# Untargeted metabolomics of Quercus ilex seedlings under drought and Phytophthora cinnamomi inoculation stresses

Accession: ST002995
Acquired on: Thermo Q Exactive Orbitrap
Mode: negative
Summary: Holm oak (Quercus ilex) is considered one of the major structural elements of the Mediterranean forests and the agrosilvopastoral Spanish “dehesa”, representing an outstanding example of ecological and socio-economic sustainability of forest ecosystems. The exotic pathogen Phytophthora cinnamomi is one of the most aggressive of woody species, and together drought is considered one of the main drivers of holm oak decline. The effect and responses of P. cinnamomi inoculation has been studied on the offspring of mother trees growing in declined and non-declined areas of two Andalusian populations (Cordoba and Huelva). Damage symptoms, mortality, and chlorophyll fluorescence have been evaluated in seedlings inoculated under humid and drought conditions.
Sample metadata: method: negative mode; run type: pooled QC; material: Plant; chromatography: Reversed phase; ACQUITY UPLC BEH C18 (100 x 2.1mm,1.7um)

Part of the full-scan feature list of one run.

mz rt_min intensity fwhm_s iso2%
439.291 6.27 8.2e5 7 -
499.143 6.27 6.9e5 4 -
575.101 6.27 6.5e5 3 -
517.155 6.27 6.2e5 5 -
623.194 6.27 4.7e5 5 -
429.176 6.28 2.8e6 5 -
417.082 6.28 2.7e6 4 -
575.270 6.28 6.8e5 4 -
112.421 6.28 6.3e5 3 -
343.139 6.28 5.4e5 5 -
229.108 6.28 5.0e5 3 -
787.172 6.30 4.1e6 4 14
555.223 6.30 2.2e6 7 -
563.234 6.30 1.4e6 4 -
517.228 6.30 1.0e6 3 -
565.228 6.30 9.9e5 3 -
685.232 6.30 8.5e5 6 -
487.161 6.30 8.3e5 3 -
611.233 6.30 8.1e5 3 -
601.153 6.30 6.3e5 3 -
263.128 6.30 5.8e5 4 -
631.221 6.30 5.5e5 3 -
417.176 6.30 5.3e5 11 -
477.176 6.30 4.8e5 3 -
669.217 6.30 4.6e5 4 -
671.231 6.30 4.4e5 4 -
557.239 6.31 3.6e6 4 7
617.244 6.31 3.3e6 4 10
441.197 6.31 3.2e6 3 -
509.184 6.31 1.2e6 3 -
419.134 6.31 1.1e6 3 -
745.270 6.31 9.3e5 4 -
533.127 6.31 9.2e5 3 -
423.296 6.31 8.2e5 5 -
585.217 6.31 7.9e5 3 -
505.171 6.31 7.5e5 3 -
527.212 6.31 7.0e5 5 -
571.239 6.31 5.3e5 4 -
521.223 6.31 4.7e5 6 -
595.200 6.31 4.6e5 5 -
485.201 6.32 3.5e6 3 -
405.167 6.32 1.9e6 4 -
467.168 6.32 1.6e6 3 -
232.944 6.32 1.3e6 33 -
361.150 6.32 1.1e6 3 -
535.181 6.32 7.8e5 3 -
481.207 6.32 7.5e5 4 -
643.129 6.32 6.7e5 3 -
461.145 6.32 6.0e5 5 -
463.161 6.32 5.1e5 4 -
241.108 6.34 4.6e6 3 -
551.270 6.34 1.5e6 6 -
517.170 6.34 1.4e6 4 -
659.234 6.34 7.4e5 4 -
539.155 6.34 6.9e5 3 -
537.197 6.34 6.6e5 5 -
571.218 6.34 6.3e5 4 -
263.090 6.34 5.9e5 3 -
407.165 6.34 5.5e5 5 -
469.184 6.34 4.6e5 5 -
553.228 6.35 1.5e6 3 -
511.181 6.35 1.3e6 5 -
375.165 6.35 1.2e6 4 -
569.223 6.35 8.6e5 4 -
583.332 6.35 8.0e5 5 -
254.926 6.35 7.4e5 10 -
509.145 6.35 6.2e5 3 -
226.927 6.35 6.2e5 33 -
435.223 6.35 5.8e5 6 -
509.202 6.35 5.6e5 4 -
487.181 6.35 4.9e5 5 -
621.215 6.35 4.5e5 3 -
110.976 6.36 3.4e6 60 -
384.935 6.36 3.4e6 10 -
328.024 6.36 2.4e6 3 -
599.233 6.36 1.7e6 4 31
512.203 6.36 1.7e6 5 -
633.254 6.36 1.3e6 4 21
805.291 6.36 1.1e6 4 -
533.223 6.36 1.1e6 4 -
501.161 6.36 1.0e6 3 -
197.963 6.36 9.3e5 16 -
481.229 6.36 9.1e5 7 -
451.219 6.36 7.8e5 5 -
319.077 6.36 6.7e5 4 -
671.197 6.36 6.6e5 3 -
567.265 6.36 6.5e5 4 -
549.255 6.36 6.4e5 7 -
631.260 6.36 5.8e5 3 -
229.050 6.36 5.7e5 3 -
291.035 6.36 5.4e5 3 -
365.146 6.36 5.1e5 3 -
519.206 6.36 4.6e5 14 -
555.207 6.38 4.3e6 5 -
527.234 6.38 3.2e6 4 -
387.144 6.38 2.4e6 4 -
251.090 6.38 1.8e6 3 -
395.192 6.38 1.6e6 7 -
639.205 6.38 1.5e6 4 -
451.139 6.38 1.4e6 3 -
383.132 6.38 1.0e6 4 -
463.180 6.38 9.5e5 6 -
559.218 6.38 9.4e5 2 -
579.204 6.38 7.2e5 4 -
595.221 6.38 7.1e5 3 -
113.555 6.38 6.8e5 16 -
413.121 6.38 6.5e5 4 -
583.238 6.38 6.2e5 4 -
551.103 6.38 5.9e5 3 -
623.195 6.38 4.4e5 3 -
419.228 6.39 4.0e6 4 -
401.048 6.39 1.8e6 4 -
487.216 6.39 1.6e6 4 -
501.138 6.39 1.3e6 5 -
485.127 6.39 9.6e5 3 -
317.040 6.39 9.2e5 3 -
585.349 6.39 5.8e5 5 -
525.197 6.39 5.3e5 5 -
461.107 6.39 5.2e5 4 -
675.286 6.40 1.8e6 5 -
287.050 6.40 1.5e6 3 -
653.206 6.40 1.4e6 4 -
547.181 6.40 6.8e5 3 -
112.419 6.40 6.6e5 7 -
575.191 6.40 6.6e5 3 -
113.556 6.40 5.4e5 7 -
315.014 6.42 3.0e6 4 -
525.218 6.42 2.5e6 7 -
145.087 6.42 1.9e6 5 -
495.187 6.42 1.8e6 5 -
433.208 6.42 1.3e6 5 -
485.334 6.42 1.2e6 3 -
775.281 6.42 8.9e5 5 -
209.079 6.42 7.9e5 3 -
553.321 6.42 7.6e5 3 -
501.195 6.42 6.0e5 5 -
607.200 6.42 4.5e5 3 -
447.093 6.43 3.7e6 4 -
367.152 6.43 1.0e6 5 29
437.166 6.43 8.2e5 3 -
407.183 6.43 6.7e5 2 -
539.234 6.45 4.0e6 4 42
577.209 6.45 2.6e6 7 -
445.150 6.45 2.2e6 3 -
547.239 6.45 2.2e6 6 -
551.270 6.45 2.0e6 4 -
421.280 6.45 1.6e6 6 -
745.271 6.45 1.2e6 5 -
517.191 6.45 1.2e6 6 -
637.234 6.45 9.3e5 3 -
561.194 6.45 9.0e5 3 -
607.221 6.45 8.8e5 4 -
443.155 6.45 7.6e5 6 -
505.171 6.45 7.0e5 2 -
505.227 6.45 5.1e5 5 -
497.223 6.46 4.3e6 4 -
181.050 6.46 2.8e6 4 -
493.228 6.46 2.6e6 7 -
354.239 6.46 1.6e6 3 -
791.276 6.46 1.1e6 8 -
429.153 6.46 1.0e6 7 -
813.296 6.46 6.9e5 4 -
521.223 6.46 6.3e5 6 -
677.492 6.47 2.4e6 3 14
565.210 6.47 1.3e6 4 -
795.432 6.49 2.3e6 4 -
80.503 6.49 2.3e6 3 -
481.171 6.49 1.5e6 4 -
80.502 6.49 1.5e6 3 -
859.475 6.49 9.7e5 3 -
593.205 6.49 8.4e5 4 -
475.161 6.49 7.9e5 5 -
87.946 6.49 6.4e5 3 -
87.945 6.49 6.2e5 3 -
843.461 6.49 6.0e5 3 -
853.458 6.49 5.3e5 3 -
180.878 6.49 5.0e5 3 -
79.278 6.49 4.6e5 4 -
171.102 6.49 4.5e5 5 -
471.129 6.49 4.4e5 3 -
740.491 6.50 3.7e6 5 10
809.447 6.50 3.3e6 5 18
965.653 6.50 2.0e6 3 -
789.479 6.50 1.5e6 4 -
417.176 6.50 1.4e6 4 -
511.144 6.50 1.4e6 4 -
369.218 6.50 7.3e5 4 -
328.024 6.50 7.0e5 4 -
309.131 6.52 4.2e6 3 -
379.197 6.52 2.1e6 4 -
385.126 6.52 1.9e6 3 -
577.249 6.52 1.2e6 4 -
497.202 6.52 1.0e6 4 -
377.119 6.52 8.4e5 3 -
481.228 6.52 8.1e5 6 -
401.143 6.52 7.1e5 3 -
627.135 6.52 6.7e5 3 -
633.255 6.52 6.5e5 3 -
679.260 6.52 6.3e5 3 -
447.185 6.52 6.0e5 3 -
